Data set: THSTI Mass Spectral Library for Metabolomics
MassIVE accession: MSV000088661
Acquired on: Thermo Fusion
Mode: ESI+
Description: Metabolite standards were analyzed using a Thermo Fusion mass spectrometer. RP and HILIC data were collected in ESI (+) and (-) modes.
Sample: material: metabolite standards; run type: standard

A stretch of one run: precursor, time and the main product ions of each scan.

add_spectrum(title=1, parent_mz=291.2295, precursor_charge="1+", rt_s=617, Mz=[85.1158, 99.0447, 109.0655, 131.9195], h=[35, 89, 100, 33])

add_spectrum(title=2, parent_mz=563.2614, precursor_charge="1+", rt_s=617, Mz=[66.0378, 90.9772, 123.0424, 191.1057, 195.1007, 263.0685, 284.2960, 284.3313, 285.3011, 285.3347, 292.3308, 333.2066, 365.2390, 563.2658], h=[3, 7, 5, 3, 6, 4, 6, 100, 4, 27, 3, 4, 3, 12])

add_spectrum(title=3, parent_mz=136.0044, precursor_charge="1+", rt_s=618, Mz=[74.9456, 84.9599, 88.9914, 89.9633, 91.0550, 95.0498, 102.9711, 103.0070, 107.0019, 107.0499, 107.0861, 121.0175, 125.0120], h=[2, 100, 58, 3, 22, 4, 5, 3, 42, 3, 4, 4, 3])

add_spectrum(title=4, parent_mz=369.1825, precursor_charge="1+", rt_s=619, Mz=[84.9603, 90.9775, 94.1329, 102.0596, 127.8512, 128.1224, 193.1650, 200.2374, 201.2417, 211.0959, 255.8176, 316.3770, 324.3275], h=[13, 23, 5, 6, 6, 5, 6, 100, 11, 29, 6, 6, 11])

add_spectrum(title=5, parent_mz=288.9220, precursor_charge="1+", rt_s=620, Mz=[90.9769, 97.0655, 98.0690, 109.0654, 110.0686, 119.8594, 153.1484, 200.8320], h=[100, 12, 5, 5, 5, 2, 2, 2])

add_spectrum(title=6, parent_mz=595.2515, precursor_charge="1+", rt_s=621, Mz=[88.0759, 90.9768, 102.0914, 123.0419, 220.9346, 263.0683, 277.0840, 283.2634, 284.2665, 288.9228, 338.3419, 339.3455, 356.3525, 378.8047], h=[15, 4, 4, 29, 3, 13, 2, 100, 19, 2, 100, 21, 4, 2])

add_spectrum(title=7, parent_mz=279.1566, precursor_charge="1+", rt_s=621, Mz=[80.9485, 84.9599, 95.0862, 107.0862, 121.1019, 149.0235, 158.9279, 176.9396, 186.9242, 201.0464, 204.9351, 219.0571], h=[4, 12, 3, 2, 3, 100, 10, 6, 5, 8, 6, 31])

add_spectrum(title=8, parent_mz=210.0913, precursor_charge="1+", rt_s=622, Mz=[84.9603, 111.0448, 166.0794, 210.0915], h=[21, 4, 4, 100])

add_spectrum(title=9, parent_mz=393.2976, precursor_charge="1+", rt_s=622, Mz=[60.0447, 122.8419, 126.0531, 202.1097, 229.0020, 232.9298, 268.2653, 335.3046, 361.2384], h=[43, 37, 54, 60, 47, 69, 66, 59, 100])

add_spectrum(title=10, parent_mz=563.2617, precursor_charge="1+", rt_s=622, Mz=[90.9775, 107.0867, 138.0493, 166.1598, 191.1053, 195.0998, 220.9360, 263.0689, 284.2964, 321.1119, 372.6731, 392.3417, 453.2533, 563.2632], h=[32, 22, 17, 24, 28, 21, 27, 21, 42, 100, 23, 20, 18, 28])

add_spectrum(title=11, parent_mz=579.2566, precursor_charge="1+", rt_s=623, Mz=[53.9953, 90.9774, 123.0418, 134.9487, 146.8437, 157.1535, 220.9356, 263.0674, 305.0815, 319.1100, 382.7859, 438.3021, 466.9471, 530.2640], h=[6, 28, 100, 6, 6, 6, 19, 40, 6, 6, 7, 7, 6, 6])

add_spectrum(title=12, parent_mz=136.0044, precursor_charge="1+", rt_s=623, Mz=[68.0237, 84.9605, 88.9914, 89.9631, 91.0545, 102.9711, 107.0012, 107.0498, 107.0863, 109.0116, 109.0655, 121.0174, 125.0127], h=[3, 100, 59, 3, 25, 9, 44, 4, 4, 3, 3, 4, 3])

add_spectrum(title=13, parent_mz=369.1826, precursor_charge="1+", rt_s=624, Mz=[65.9819, 90.9775, 265.0388], h=[21, 100, 25])

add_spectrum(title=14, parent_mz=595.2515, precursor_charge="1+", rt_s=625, Mz=[88.0759, 90.9766, 102.0912, 123.0419, 263.0685, 283.2632, 284.2664, 305.0791, 338.3187, 338.3420, 339.3455, 356.3523], h=[17, 3, 3, 22, 16, 91, 17, 4, 3, 100, 25, 7])

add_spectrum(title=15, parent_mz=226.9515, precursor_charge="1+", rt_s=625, Mz=[90.9769, 95.0861, 142.9568], h=[100, 3, 4])

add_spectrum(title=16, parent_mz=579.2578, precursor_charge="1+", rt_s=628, Mz=[57.9560, 61.9138, 90.9774, 108.9842, 123.0427, 149.0240, 215.9277, 220.9369, 263.0680, 294.8806, 342.6609, 367.1381, 381.4326, 506.4474], h=[10, 11, 59, 9, 15, 39, 11, 42, 100, 14, 12, 15, 14, 12])

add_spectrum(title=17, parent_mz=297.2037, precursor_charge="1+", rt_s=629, Mz=[91.0550, 92.0584, 105.0708, 115.0545, 129.0710, 167.0856, 178.0782, 181.1019, 191.0868, 193.1012, 203.0868, 204.0951, 205.1013, 219.1186], h=[100, 4, 3, 8, 4, 5, 4, 4, 2, 14, 2, 3, 20, 4])

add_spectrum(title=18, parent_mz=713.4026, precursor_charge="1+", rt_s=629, Mz=[90.9769, 158.9647, 220.9353, 226.9513, 288.9229, 291.1723, 293.1880, 315.1898, 339.1941, 350.1854, 367.1887, 369.2040, 397.1997, 713.4031], h=[2, 2, 1, 1, 2, 1, 8, 1, 1, 11, 4, 9, 1, 100])

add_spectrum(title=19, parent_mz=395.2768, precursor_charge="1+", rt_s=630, Mz=[60.0390, 63.9582, 96.0518, 183.9241, 303.9684, 395.2774], h=[5, 6, 5, 5, 5, 100])

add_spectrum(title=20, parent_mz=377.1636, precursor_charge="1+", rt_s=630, Mz=[84.9604, 125.9705, 232.9294, 275.1333, 277.1490, 289.1488, 293.1424, 295.1580, 307.1582, 308.1650, 325.1718, 349.1680, 367.1812, 377.1641], h=[32, 5, 10, 8, 8, 7, 41, 40, 100, 6, 6, 36, 6, 92])

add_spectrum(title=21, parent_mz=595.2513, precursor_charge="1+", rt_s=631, Mz=[88.0763, 90.9772, 123.0419, 210.1872, 213.0560, 263.0677, 270.9542, 283.2632, 284.2692, 305.0798, 338.3423, 339.3445, 399.3696, 457.3223], h=[17, 5, 29, 4, 5, 34, 3, 79, 12, 4, 100, 24, 3, 3])

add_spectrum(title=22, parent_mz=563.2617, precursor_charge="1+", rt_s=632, Mz=[60.0015, 90.9774, 123.0424, 220.9360, 263.0693, 297.7285, 321.1119, 345.8398, 391.9303, 448.2066, 484.8556, 527.7729, 531.2756, 563.2695], h=[18, 83, 22, 27, 26, 18, 34, 19, 17, 20, 21, 19, 36, 100])

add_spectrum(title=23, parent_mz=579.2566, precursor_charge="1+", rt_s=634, Mz=[90.9769, 109.1394, 123.0419, 168.9008, 218.9329, 220.9354, 255.9743, 260.8464, 263.0677, 305.0814, 343.7841, 443.9897, 449.3616, 571.2852], h=[82, 12, 91, 12, 13, 46, 12, 12, 100, 22, 12, 15, 20, 13])

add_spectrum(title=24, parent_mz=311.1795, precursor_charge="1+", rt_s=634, Mz=[91.0550, 105.0708, 115.0550, 167.0864, 193.1031, 205.1014, 219.1185], h=[32, 100, 3, 3, 6, 16, 6])

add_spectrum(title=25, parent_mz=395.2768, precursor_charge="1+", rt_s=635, Mz=[67.0131, 85.9849, 86.1187, 90.0243, 96.0083, 103.0851, 108.8872, 180.0208, 193.1025, 237.0820, 318.0964, 343.1697, 350.8782, 395.2772], h=[3, 4, 4, 4, 4, 3, 4, 4, 6, 4, 4, 4, 4, 100])

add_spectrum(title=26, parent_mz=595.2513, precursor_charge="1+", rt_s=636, Mz=[88.0764, 90.9773, 123.0427, 220.9361, 263.0677, 277.0849, 283.2633, 284.2686, 305.0807, 338.3419, 339.3451, 420.0110, 473.8671, 500.8795], h=[8, 7, 20, 7, 51, 5, 92, 17, 7, 100, 27, 4, 5, 4])

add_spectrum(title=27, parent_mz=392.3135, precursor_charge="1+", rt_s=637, Mz=[80.0317, 102.0081, 122.8879, 149.0246, 150.0273, 205.0868, 232.9301, 241.0811, 250.1794, 283.9941, 285.1113, 392.3135], h=[4, 4, 4, 17, 4, 4, 8, 4, 4, 4, 4, 100])

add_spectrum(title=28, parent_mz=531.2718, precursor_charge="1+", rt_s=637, Mz=[90.9771, 166.7921, 223.2520, 245.1533, 253.0495, 263.2295, 284.2968, 301.2166, 339.6521, 385.8303, 416.6541, 431.1857, 499.2495, 531.2751], h=[14, 10, 11, 12, 18, 10, 16, 50, 10, 10, 10, 21, 52, 100])

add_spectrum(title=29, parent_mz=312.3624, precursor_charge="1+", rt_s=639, Mz=[52.9479, 85.1019, 90.9771, 91.0550, 105.0702, 106.0740, 120.0005, 171.8589, 215.8418, 225.0097, 283.0320, 312.3627], h=[1, 7, 2, 5, 10, 4, 1, 1, 1, 1, 1, 100])

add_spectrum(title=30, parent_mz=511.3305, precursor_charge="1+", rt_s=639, Mz=[90.9769, 185.0123, 203.0228, 217.0385, 220.9348, 221.0333, 325.1688, 343.1795, 344.1829, 357.1950, 361.1896], h=[10, 36, 100, 8, 5, 29, 27, 84, 5, 6, 7])

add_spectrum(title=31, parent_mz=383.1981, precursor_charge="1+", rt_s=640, Mz=[95.0861, 135.9341, 223.1289, 317.0132, 318.8743, 339.1959, 340.7467, 353.6752, 364.3954], h=[92, 76, 88, 89, 82, 100, 96, 81, 89])

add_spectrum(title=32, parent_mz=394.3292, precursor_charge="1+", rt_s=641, Mz=[118.9698, 148.1881, 151.1524, 327.7858, 394.3294], h=[12, 11, 12, 11, 100])

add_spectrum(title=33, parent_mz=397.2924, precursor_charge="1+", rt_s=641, Mz=[119.0858, 257.8009, 393.1688, 397.2959], h=[100, 10, 10, 21])

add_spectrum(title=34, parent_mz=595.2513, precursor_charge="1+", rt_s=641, Mz=[88.0764, 90.9775, 210.1861, 220.9360, 263.0699, 283.2636, 284.2685, 288.9240, 308.1462, 338.3419, 339.3483, 356.3561, 382.6538, 543.6909], h=[16, 19, 4, 5, 22, 100, 17, 4, 4, 99, 23, 5, 6, 4])

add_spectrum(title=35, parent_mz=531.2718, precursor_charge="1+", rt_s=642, Mz=[65.0974, 67.9199, 90.9773, 119.0863, 253.0496, 301.2139, 306.7843, 343.2262, 431.1844, 488.5815, 499.2468, 531.2713], h=[2, 3, 3, 6, 17, 30, 3, 5, 4, 3, 5, 100])

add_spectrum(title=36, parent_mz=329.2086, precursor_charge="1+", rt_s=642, Mz=[71.0695, 85.1017, 102.0560, 104.0708, 105.0748, 140.9905, 199.8273, 231.1375, 245.1551, 329.2119], h=[2, 4, 3, 100, 3, 2, 2, 2, 2, 3])

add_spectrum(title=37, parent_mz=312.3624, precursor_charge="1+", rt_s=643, Mz=[58.9530, 85.1017, 90.9774, 91.0522, 91.0550, 92.0583, 100.8524, 105.0708, 106.0737, 162.0183, 178.1091, 202.0625, 218.8564, 312.3627], h=[2, 4, 2, 2, 9, 3, 2, 14, 5, 2, 2, 2, 2, 100])

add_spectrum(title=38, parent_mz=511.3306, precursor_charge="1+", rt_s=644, Mz=[90.9769, 167.0019, 185.0123, 203.0228, 204.0263, 217.0385, 220.9344, 221.0333, 325.1690, 343.1794, 344.1826, 357.1944, 361.1900], h=[7, 2, 33, 100, 2, 8, 4, 29, 24, 92, 8, 7, 10])

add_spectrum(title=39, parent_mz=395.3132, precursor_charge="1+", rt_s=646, Mz=[134.0974, 141.8553, 341.3079, 395.3165], h=[5, 5, 5, 100])

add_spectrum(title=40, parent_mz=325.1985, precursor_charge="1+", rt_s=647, Mz=[95.0109, 195.1002, 270.3314, 272.9916], h=[70, 100, 60, 57])

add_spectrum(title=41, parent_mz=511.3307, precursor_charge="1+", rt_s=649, Mz=[90.9770, 159.0244, 167.0018, 185.0123, 203.0229, 217.0385, 220.9354, 221.0332, 235.0488, 325.1692, 343.1795, 344.1824, 357.1954, 361.1900], h=[12, 2, 3, 31, 100, 7, 3, 27, 2, 27, 78, 8, 7, 9])

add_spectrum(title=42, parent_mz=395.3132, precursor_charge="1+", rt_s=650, Mz=[65.9173, 108.9555, 145.0506, 170.0000, 224.8649, 324.0957, 336.8538, 395.3171], h=[4, 4, 5, 4, 4, 6, 5, 100])

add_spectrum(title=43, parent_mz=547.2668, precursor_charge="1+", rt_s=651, Mz=[55.9526, 90.9772, 269.2350, 301.2170, 302.2200, 321.1122, 343.2253, 371.0865, 497.2693, 515.2776, 516.2854, 547.2695], h=[15, 18, 13, 27, 19, 28, 62, 14, 26, 100, 16, 54])

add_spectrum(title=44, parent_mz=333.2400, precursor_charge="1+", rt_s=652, Mz=[118.9089, 187.0766, 301.2147, 333.2431], h=[27, 26, 78, 100])

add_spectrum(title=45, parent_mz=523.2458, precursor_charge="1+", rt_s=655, Mz=[66.9716, 90.9773, 96.8547, 126.1184, 164.0919, 194.0389, 216.8625, 224.9790, 523.2521], h=[48, 100, 48, 52, 53, 50, 55, 51, 70])

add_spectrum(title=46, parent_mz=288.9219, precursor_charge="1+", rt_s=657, Mz=[90.9774, 97.0656, 109.0654, 110.0692], h=[100, 4, 3, 2])

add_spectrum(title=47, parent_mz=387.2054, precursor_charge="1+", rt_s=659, Mz=[112.9912, 131.0017, 149.0122, 267.1633, 285.1740, 286.1772, 299.1895, 303.1844, 317.2001], h=[3, 4, 2, 17, 100, 6, 7, 28, 2])

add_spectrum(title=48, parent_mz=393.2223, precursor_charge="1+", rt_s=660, Mz=[90.9769, 94.0271, 109.8865, 151.0015, 182.9519, 247.9097, 273.1821, 276.1958, 277.1992, 290.1723, 296.7189, 325.2375, 332.1345, 378.1127], h=[100, 4, 2, 3, 3, 2, 5, 14, 2, 4, 3, 12, 3, 3])

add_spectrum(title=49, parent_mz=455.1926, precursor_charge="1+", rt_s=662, Mz=[74.0702, 82.9748, 90.9775, 130.1615, 153.8862, 198.9904, 409.1874, 409.2787, 425.8529, 439.9850], h=[17, 15, 20, 17, 18, 100, 16, 20, 17, 18])

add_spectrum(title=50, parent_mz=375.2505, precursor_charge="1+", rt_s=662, Mz=[79.9402, 90.9774, 164.9235, 281.9724, 375.2539], h=[15, 69, 22, 17, 100])

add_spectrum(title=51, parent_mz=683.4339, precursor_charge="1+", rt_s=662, Mz=[75.9366, 106.0596, 168.9138, 170.8112, 329.9179, 365.2946, 671.5197, 683.4349], h=[2, 1, 2, 1, 1, 1, 1, 100])

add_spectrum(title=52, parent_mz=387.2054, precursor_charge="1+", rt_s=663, Mz=[112.9912, 131.0017, 149.0123, 267.1633, 285.1740, 286.1774, 299.1893, 303.1845, 317.2013, 323.2260, 341.2365, 359.2473], h=[4, 3, 2, 16, 100, 6, 7, 30, 3, 8, 21, 2])

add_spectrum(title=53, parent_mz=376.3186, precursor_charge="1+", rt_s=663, Mz=[159.9507, 188.7941, 233.8081, 235.1680, 376.3186], h=[5, 5, 6, 6, 100])

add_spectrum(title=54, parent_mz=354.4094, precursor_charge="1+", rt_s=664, Mz=[85.1018, 323.2260, 341.2368, 354.4098], h=[1, 11, 25, 100])

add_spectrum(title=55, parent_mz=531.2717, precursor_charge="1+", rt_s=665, Mz=[50.9612, 253.0471, 279.0626, 301.2137, 302.2196, 317.2090, 358.3084, 376.3198, 397.1842, 399.1970, 438.9094, 501.3001, 524.4567, 531.2692], h=[3, 25, 17, 35, 4, 43, 16, 3, 3, 10, 3, 4, 3, 100])

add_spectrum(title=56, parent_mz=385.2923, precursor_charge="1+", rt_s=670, Mz=[90.0343, 99.9663, 106.9031, 120.0584, 141.0232, 167.0029, 185.0135, 199.0280, 203.0237, 217.0386, 231.0557, 235.0507, 375.1712, 385.2927], h=[1, 1, 1, 1, 1, 1, 3, 6, 1, 21, 1, 4, 1, 100])

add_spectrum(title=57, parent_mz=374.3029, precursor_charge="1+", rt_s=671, Mz=[60.9846, 247.1151, 260.1239, 374.3032], h=[2, 2, 2, 100])

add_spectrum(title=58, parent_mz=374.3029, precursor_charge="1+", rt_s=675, Mz=[53.9625, 179.2177, 217.8103, 374.3041], h=[6, 6, 6, 100])

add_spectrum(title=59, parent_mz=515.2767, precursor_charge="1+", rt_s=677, Mz=[228.2343, 229.2378, 230.2401, 256.2652, 257.2675, 258.2712, 284.2690, 285.2720, 301.2141, 312.3004, 313.3039, 345.1471, 483.2547, 515.2804], h=[19, 19, 8, 18, 27, 8, 22, 18, 82, 23, 21, 7, 24, 100])

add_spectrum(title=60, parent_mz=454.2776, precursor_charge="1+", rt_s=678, Mz=[67.0004, 73.9111, 75.9485, 94.0271, 119.9766, 172.0814, 231.8006, 250.1801, 305.9822, 426.9622], h=[67, 74, 77, 100, 90, 80, 77, 79, 82, 82])

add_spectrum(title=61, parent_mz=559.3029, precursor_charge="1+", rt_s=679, Mz=[98.8524, 146.9272, 281.0786, 283.2314, 301.2166, 343.1318, 482.2689, 482.6734, 514.2722, 515.2770, 516.2838, 526.2537, 527.2600, 559.3034], h=[5, 5, 43, 5, 21, 6, 4, 5, 9, 100, 9, 6, 7, 77])

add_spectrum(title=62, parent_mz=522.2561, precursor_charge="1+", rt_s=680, Mz=[56.0277, 58.0290, 504.2458, 505.2487, 522.2565], h=[2, 3, 78, 8, 100])

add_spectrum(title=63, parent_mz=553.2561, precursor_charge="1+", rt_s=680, Mz=[419.1833, 420.1861, 504.2456, 522.2567, 536.2719, 540.2671, 553.2566], h=[9, 1, 8, 17, 1, 4, 100])

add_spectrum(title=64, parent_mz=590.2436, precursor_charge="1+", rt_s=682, Mz=[522.2609, 544.2433, 562.2493, 563.2529, 572.2385, 590.2444], h=[2, 5, 100, 12, 4, 85])

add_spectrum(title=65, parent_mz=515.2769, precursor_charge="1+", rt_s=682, Mz=[184.8596, 191.0233, 229.9517, 253.0495, 263.0703, 301.2164, 311.0677, 429.2069, 483.2553, 515.2769], h=[6, 5, 5, 6, 9, 11, 6, 5, 8, 100])

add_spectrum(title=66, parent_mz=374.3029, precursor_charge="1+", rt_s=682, Mz=[50.9766, 68.9015, 90.9775, 146.9130, 253.1218, 313.0512, 374.3026], h=[9, 9, 41, 12, 10, 10, 100])

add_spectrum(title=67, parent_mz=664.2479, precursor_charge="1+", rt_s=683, Mz=[528.2734, 529.2772], h=[100, 11])

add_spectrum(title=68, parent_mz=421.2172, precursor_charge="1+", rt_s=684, Mz=[59.0024, 60.0140, 84.9603, 89.0605, 90.9774, 133.0870, 147.0307, 156.0547, 184.0904, 212.9581, 376.2896, 394.2996, 421.2203], h=[3, 3, 5, 54, 17, 20, 4, 100, 6, 3, 39, 76, 14])

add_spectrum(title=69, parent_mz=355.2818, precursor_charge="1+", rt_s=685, Mz=[51.9268, 85.1019, 90.9774, 95.0861, 173.0793, 179.9429, 321.3122, 341.2372, 355.2821], h=[1, 1, 1, 1, 1, 1, 1, 1, 100])

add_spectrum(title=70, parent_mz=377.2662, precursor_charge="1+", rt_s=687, Mz=[89.0605, 127.9926, 133.0870, 159.9831, 170.0033, 173.9975, 184.0196, 188.0130, 198.0355, 202.0296, 212.0505, 226.0661, 253.0895, 285.1734], h=[77, 23, 31, 86, 26, 100, 43, 94, 49, 16, 30, 26, 21, 71])

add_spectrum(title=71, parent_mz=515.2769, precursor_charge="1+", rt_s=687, Mz=[93.0319, 143.8373, 146.9127, 237.0536, 245.1525, 283.9137, 301.2138, 302.2181, 321.1119, 331.1337, 440.0159, 474.9626, 497.2688, 515.2772], h=[7, 2, 3, 2, 3, 2, 47, 3, 4, 2, 2, 2, 2, 100])

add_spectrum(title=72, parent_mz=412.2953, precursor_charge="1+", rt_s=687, Mz=[184.8447, 198.0219, 285.1765, 321.2125, 376.2939, 376.3186, 394.3010, 399.1581], h=[6, 7, 7, 8, 13, 100, 7, 14])

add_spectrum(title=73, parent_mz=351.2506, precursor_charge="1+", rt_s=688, Mz=[98.9330, 118.9806, 132.9964, 143.1049, 147.0125, 153.8312, 162.9905, 172.9912, 175.0074, 176.9868, 179.0016, 191.0020, 200.8853, 308.9037], h=[17, 21, 39, 18, 21, 19, 21, 26, 35, 100, 21, 64, 18, 16])

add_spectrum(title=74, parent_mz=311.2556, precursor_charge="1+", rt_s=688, Mz=[135.0448, 161.0971, 187.8108, 311.2579], h=[84, 70, 41, 100])

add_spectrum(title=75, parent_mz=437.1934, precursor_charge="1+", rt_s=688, Mz=[65.9176, 71.9672, 140.9217, 186.0224, 303.1223, 344.3253, 378.3233, 391.2649, 396.3355, 404.3331, 408.2596, 409.2796, 410.2721, 437.1937], h=[2, 2, 2, 3, 3, 2, 12, 5, 7, 2, 4, 7, 11, 100])

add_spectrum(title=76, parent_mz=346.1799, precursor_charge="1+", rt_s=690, Mz=[127.9929, 159.9831, 173.9991, 188.0131, 267.1650, 279.1064, 281.1198, 285.1740, 286.1774, 287.2090, 301.1465, 303.1846, 304.1900, 305.2177], h=[6, 23, 19, 20, 10, 10, 20, 100, 39, 12, 18, 24, 11, 35])

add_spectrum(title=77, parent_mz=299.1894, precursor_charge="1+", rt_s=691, Mz=[62.9450, 114.9622, 130.9351, 130.9400, 183.1421, 267.1665, 285.1770, 286.1796], h=[2, 2, 2, 11, 2, 14, 100, 4])

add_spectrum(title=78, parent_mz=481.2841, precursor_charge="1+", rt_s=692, Mz=[62.0313, 65.0924, 80.9294, 123.0920, 195.1213, 205.9311, 306.3008, 325.7842, 347.2620, 396.7377, 481.2846], h=[2, 2, 2, 2, 3, 2, 2, 2, 2, 2, 100])

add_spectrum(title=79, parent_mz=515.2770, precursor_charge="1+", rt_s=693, Mz=[79.0942, 127.0294, 146.9133, 158.0075, 164.9235, 191.8710, 296.0081, 301.2143, 313.1039, 321.1121, 515.2772], h=[1, 1, 4, 1, 3, 1, 1, 6, 1, 1, 100])

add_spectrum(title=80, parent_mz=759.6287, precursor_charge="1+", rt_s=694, Mz=[376.2889, 377.2920, 394.2996, 395.3027, 408.3160, 422.2945, 423.2977], h=[58, 5, 100, 8, 3, 60, 4])

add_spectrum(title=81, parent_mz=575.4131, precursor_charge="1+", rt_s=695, Mz=[63.9344, 63.9362, 90.9775, 167.1997, 180.1780, 259.0422, 575.4137], h=[3, 1, 1, 1, 1, 1, 100])

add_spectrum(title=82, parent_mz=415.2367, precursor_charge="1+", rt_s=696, Mz=[112.9903, 119.0848, 131.0017, 149.0123, 295.1945, 296.1979, 313.2052, 314.2085, 327.2210, 331.2157], h=[3, 3, 3, 2, 30, 2, 100, 6, 7, 17])

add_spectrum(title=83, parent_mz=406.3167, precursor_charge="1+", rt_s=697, Mz=[360.3152, 376.3090, 378.3221, 379.3247, 388.3096, 396.3326, 397.3390, 406.3210], h=[5, 7, 100, 11, 2, 64, 6, 7])

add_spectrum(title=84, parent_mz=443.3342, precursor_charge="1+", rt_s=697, Mz=[81.9569, 84.0174, 90.9772, 146.1100, 162.9934, 169.1321, 178.8519, 186.0239, 291.3642, 443.3345], h=[3, 2, 4, 3, 2, 2, 2, 3, 2, 100])

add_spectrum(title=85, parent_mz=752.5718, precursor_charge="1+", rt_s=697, Mz=[177.0071, 295.1946, 313.2052, 314.2094, 327.2209, 331.2160, 369.2308, 376.2887, 394.2999, 415.2366, 422.2950], h=[2, 30, 100, 7, 8, 18, 12, 5, 10, 5, 5])

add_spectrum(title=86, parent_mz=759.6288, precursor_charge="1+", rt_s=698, Mz=[376.2890, 377.2914, 394.2996, 395.3025, 408.3153, 422.2946, 423.2983], h=[57, 4, 100, 7, 5, 59, 5])

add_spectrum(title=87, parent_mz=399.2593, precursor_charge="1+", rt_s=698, Mz=[133.0356, 161.0297, 162.0323, 333.2526], h=[8, 100, 6, 2])

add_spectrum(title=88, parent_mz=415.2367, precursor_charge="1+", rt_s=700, Mz=[90.9774, 112.9916, 119.0857, 131.0025, 295.1944, 313.2052, 314.2107, 327.2210, 331.2157, 357.1497, 369.1432, 387.1517, 405.1622], h=[5, 2, 22, 3, 31, 100, 7, 8, 18, 6, 2, 24, 9])

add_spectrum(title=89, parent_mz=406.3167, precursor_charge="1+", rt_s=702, Mz=[200.0215, 218.0300, 279.8814, 360.3295, 376.3088, 378.3220, 379.3258, 396.3330, 397.3357], h=[6, 6, 6, 7, 7, 100, 12, 73, 13])

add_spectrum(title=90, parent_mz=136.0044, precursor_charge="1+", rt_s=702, Mz=[84.9600, 88.9914, 89.9630, 91.0550, 102.9712, 107.0019, 121.0175, 125.0122], h=[100, 49, 3, 11, 10, 38, 3, 3])

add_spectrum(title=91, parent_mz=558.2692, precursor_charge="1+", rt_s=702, Mz=[90.9774, 105.9633, 158.9173, 209.2132, 220.9355, 267.9497, 273.8077, 382.9787, 445.4605, 515.2817], h=[100, 8, 9, 11, 12, 11, 9, 9, 10, 57])
